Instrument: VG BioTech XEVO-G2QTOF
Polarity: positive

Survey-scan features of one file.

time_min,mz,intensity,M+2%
0.06,182.963,1.8e2,-
0.11,142.966,1.7e2,-
0.11,169.977,1.4e2,-
0.11,149.932,1.7e2,-
0.11,130.006,1.5e2,-
0.12,96.963,1.9e2,-
0.12,159.962,1.8e2,-
0.13,171.996,2.0e2,-
0.15,182.989,3.8e2,-
0.17,161.969,1.5e2,-
0.17,146.938,1.4e2,-
0.20,169.977,1.9e2,-
0.21,96.960,1.9e2,-
0.21,145.933,1.8e2,-
0.21,117.935,3.4e2,-
0.22,159.968,4.0e2,-
0.23,158.003,3.3e2,-
0.23,145.929,2.5e2,-
0.23,149.931,1.5e2,-
0.23,171.989,1.4e2,-
0.23,223.065,1.3e2,-
0.23,145.957,1.3e2,-
0.25,163.937,2.4e2,-
0.25,147.932,2.2e2,-
0.27,186.986,1.3e2,-
0.27,142.959,3.5e2,-
0.27,157.998,1.4e2,-
0.28,97.969,2.5e2,-
0.29,182.960,2.0e2,-
0.29,136.949,1.3e2,-
0.30,184.986,2.9e2,-
0.30,142.964,2.2e2,-
0.32,163.940,4.2e2,-
0.32,171.993,2.4e2,-
0.32,146.938,1.4e2,-
0.36,156.965,2.6e2,-
0.36,96.964,1.4e2,-
0.38,139.963,2.1e2,-
0.39,145.931,3.2e2,-
0.39,117.937,2.3e2,-
0.39,145.955,2.1e2,-
0.40,107.951,2.6e2,-
0.40,97.972,1.8e2,-
0.40,161.971,1.5e2,-
0.40,139.961,1.8e2,-
0.41,143.960,3.9e2,-
0.41,158.001,2.8e2,-
0.42,159.966,3.9e2,-
0.43,145.929,3.0e2,-
0.43,142.959,1.9e2,-
0.43,96.961,2.5e2,-
0.44,117.935,3.3e2,-
0.44,149.932,2.0e2,-
0.44,154.964,1.3e2,-
0.44,258.888,2.0e2,-
0.44,186.981,1.3e2,-
0.45,146.940,1.7e2,-
0.47,140.996,1.5e2,-
0.47,182.964,1.7e2,-
0.48,159.963,2.7e2,-
0.48,161.967,1.4e2,-
0.51,97.969,3.4e2,-
0.51,147.933,1.4e2,-
0.51,172.975,1.3e2,-
0.52,149.928,1.4e2,-
0.53,139.964,3.1e2,-
0.53,182.960,2.2e2,-
0.54,117.933,3.2e2,-
0.54,149.931,1.5e2,-
0.55,171.992,1.8e2,-
0.56,143.959,3.0e2,-
0.56,161.968,1.3e2,-
0.56,147.929,1.3e2,-
0.57,163.939,4.1e2,-
0.57,143.962,1.5e2,-
0.57,139.963,2.4e2,-
0.57,158.002,2.4e2,-
0.58,159.966,3.7e2,-
0.58,107.951,2.5e2,-
0.58,142.961,2.1e2,-
0.58,184.984,1.6e2,-
0.59,145.953,1.5e2,-
0.59,145.958,1.7e2,-
0.61,145.925,2.3e2,-
0.62,118.942,4.0e2,-
0.62,97.969,3.0e2,-
0.62,169.974,1.3e2,-
0.63,117.936,3.0e2,-
0.63,89.940,1.4e2,-
0.64,145.929,2.2e2,-
0.64,156.970,1.8e2,-
0.66,159.969,3.6e2,-
0.66,156.966,2.0e2,-
0.66,130.009,1.5e2,-
0.67,107.948,1.9e2,-
0.67,184.983,1.9e2,-
0.67,145.953,1.4e2,-
0.68,142.961,2.8e2,-
0.68,159.966,2.3e2,-
0.69,149.931,2.6e2,-
0.69,163.943,2.4e2,-
0.70,123.040,1.5e2,-
0.71,255.938,3.9e2,-
0.73,82.537,4.2e2,-
0.73,107.001,3.2e2,-
0.75,66.019,3.1e2,-
0.75,228.963,2.4e2,-
0.75,414.876,1.9e2,-
0.75,244.947,1.8e2,-
0.89,81.033,2.3e2,-
0.95,70.065,4.1e2,-
0.95,271.082,2.9e2,-
0.95,185.130,2.8e2,-
0.95,101.023,2.4e2,-
0.95,133.049,1.7e2,-
0.95,298.093,1.5e2,-
0.95,613.171,1.4e2,-
0.97,168.993,3.2e2,-
0.97,206.101,2.8e2,-
0.97,113.022,2.7e2,-
0.97,172.097,2.3e2,-
0.97,83.012,1.7e2,-
0.98,256.131,4.2e2,-
0.98,368.001,2.4e2,-
0.98,274.972,1.7e2,-
0.98,326.121,1.3e2,-
1.00,381.184,4.3e2,-
1.00,605.021,4.2e2,-
1.00,277.031,3.4e2,-
1.00,181.046,2.8e2,-
1.00,123.056,1.5e2,-
1.06,285.914,3.4e2,-
1.06,144.984,2.4e2,-
1.06,143.032,2.3e2,-
1.06,619.971,1.4e2,-
1.06,157.013,3.8e2,-
1.06,130.087,2.7e2,-
1.06,216.964,1.8e2,-
1.06,233.985,1.6e2,-
1.06,524.056,1.6e2,-
1.06,334.971,1.4e2,-
1.07,113.960,2.6e2,-
1.07,116.073,2.5e2,-
1.07,244.078,2.5e2,-
1.07,278.977,1.9e2,-
1.07,291.012,1.5e2,-
1.08,275.987,4.1e2,-
1.08,141.957,3.5e2,-
1.08,150.978,2.2e2,-
1.09,168.988,2.9e2,-
1.09,305.968,1.4e2,-
1.10,321.959,4.2e2,-
1.10,160.061,2.2e2,-
1.10,161.044,1.9e2,-
1.11,231.969,1.5e2,-
1.12,89.023,3.9e2,-
1.12,189.040,3.4e2,-
1.12,321.964,3.1e2,-
1.12,159.944,2.1e2,-
1.12,298.095,2.0e2,-
1.12,264.104,1.9e2,-
1.12,203.956,1.8e2,-
1.12,173.061,1.6e2,-
1.12,160.099,1.6e2,-
1.12,319.981,1.3e2,-
1.13,293.009,2.2e2,-
1.13,230.954,1.4e2,-
1.14,150.077,3.8e2,-
1.14,177.955,3.0e2,-
1.14,229.973,2.8e2,-
1.14,302.059,1.5e2,-
1.14,273.003,1.4e2,-
1.15,131.031,4.2e2,-
1.16,363.973,4.3e2,-
1.16,172.062,2.6e2,-
1.16,251.071,1.9e2,-
1.17,150.057,4.1e2,-
1.17,307.079,3.1e2,-
1.17,178.044,2.7e2,-
1.17,327.928,2.7e2,-
1.17,270.979,2.5e2,-
1.17,153.131,1.4e2,-
1.17,214.997,1.3e2,-
1.17,182.983,1.3e2,-
1.20,327.920,1.9e2,-
1.20,162.080,1.4e2,-
1.20,128.071,2.3e2,-
1.20,127.035,1.6e2,-
1.20,152.056,1.4e2,-
1.20,101.025,1.3e2,-
1.21,205.949,2.7e2,-
1.22,275.993,2.2e2,-
1.22,114.971,1.7e2,-
1.22,210.925,1.9e2,-
1.22,219.029,1.3e2,-
1.23,302.062,1.8e2,-
1.23,261.041,1.6e2,-
1.23,128.951,3.8e2,-
1.23,145.107,1.8e2,-
1.23,348.077,1.6e2,-
